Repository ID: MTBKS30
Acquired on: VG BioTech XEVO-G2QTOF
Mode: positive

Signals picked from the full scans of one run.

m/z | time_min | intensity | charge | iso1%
335.195 | 11.32 | 2.9e2 | - | -
225.170 | 11.32 | 2.2e2 | - | -
315.194 | 11.32 | 2.2e2 | - | -
661.409 | 11.34 | 4.5e2 | - | -
233.078 | 11.34 | 2.7e2 | - | -
381.166 | 11.34 | 2.2e2 | - | -
341.219 | 11.34 | 1.7e2 | - | -
600.430 | 11.34 | 1.7e2 | - | -
616.392 | 11.34 | 1.3e2 | - | -
289.144 | 11.35 | 4.0e2 | - | -
587.333 | 11.35 | 2.9e2 | - | -
367.185 | 11.35 | 2.6e2 | - | -
526.213 | 11.35 | 1.8e2 | - | -
295.227 | 11.35 | 1.8e2 | - | -
541.218 | 11.35 | 1.5e2 | - | -
151.098 | 11.35 | 1.5e2 | - | -
349.179 | 11.36 | 3.9e2 | - | -
254.157 | 11.38 | 4.3e2 | - | -
182.189 | 11.38 | 3.2e2 | - | -
277.107 | 11.38 | 1.4e2 | - | -
185.135 | 11.39 | 2.1e2 | - | -
198.148 | 11.39 | 1.3e2 | - | -
639.278 | 11.41 | 3.1e2 | - | -
622.275 | 11.41 | 2.4e2 | - | -
615.399 | 11.41 | 1.5e2 | - | -
152.106 | 11.41 | 1.4e2 | - | -
335.191 | 11.42 | 2.4e2 | - | -
187.128 | 11.42 | 1.3e2 | - | -
353.204 | 11.45 | 2.0e2 | - | -
242.284 | 11.47 | 3.1e2 | - | -
381.160 | 11.47 | 1.7e2 | - | -
347.178 | 11.47 | 1.7e2 | - | -
129.065 | 11.47 | 1.3e2 | - | -
135.080 | 11.49 | 4.6e2 | - | -
479.824 | 11.51 | 4.2e2 | 2 | 57
254.150 | 11.51 | 3.0e2 | - | -
236.142 | 11.51 | 2.8e2 | - | -
565.156 | 11.51 | 2.4e2 | - | -
876.681 | 11.51 | 2.2e2 | - | -
235.181 | 11.51 | 2.1e2 | - | -
